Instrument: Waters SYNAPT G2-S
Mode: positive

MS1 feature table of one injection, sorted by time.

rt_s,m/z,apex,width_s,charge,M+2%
1370,1196.027,4.5e2,17,-,-
1370,265.043,4.0e2,13,-,-
1375,1130.270,6.5e2,6,-,-
1375,129.034,5.4e2,12,-,-
1376,258.271,5.1e2,13,-,-
1376,237.050,4.7e2,12,-,-
1376,362.356,4.3e2,19,-,-
1376,503.033,3.9e2,7,-,-
1376,1132.265,4.5e2,7,1,-
1376,762.174,6.2e2,8,-,-
1376,517.967,5.6e2,5,-,-
1376,951.256,3.8e2,2,-,-
1377,688.163,8.1e2,1,-,-
1377,1169.279,7.3e2,5,-,-
1378,1132.253,5.2e2,23,-,-
1378,614.163,3.7e2,2,-,-
1378,1129.249,7.0e2,3,-,-
1378,763.181,5.2e2,7,-,-
1378,161.043,4.8e2,4,-,-
1379,689.168,4.6e2,7,-,-
1380,951.238,8.0e2,10,-,-
1380,115.020,4.4e2,5,-,-
1380,1058.244,7.5e2,12,-,-
1381,253.025,5.1e2,3,-,-
1381,252.030,4.7e2,22,-,-
1381,1024.240,3.9e2,5,-,-
1381,1196.028,3.8e2,8,-,-
1381,688.175,7.5e2,7,-,-
1381,1025.252,7.4e2,10,-,-
1381,1173.277,4.0e2,12,-,-
1381,263.099,3.7e2,8,-,-
1382,1097.283,6.2e2,5,-,-
1382,1097.256,5.9e2,7,-,-
1382,687.184,5.8e2,6,-,-
1382,877.226,5.0e2,11,-,-
1382,391.039,4.5e2,7,-,-
1383,539.140,6.3e2,19,-,-
1387,265.044,3.9e2,8,-,-
1387,605.036,4.1e2,25,-,-
1388,1095.256,4.3e2,4,-,-
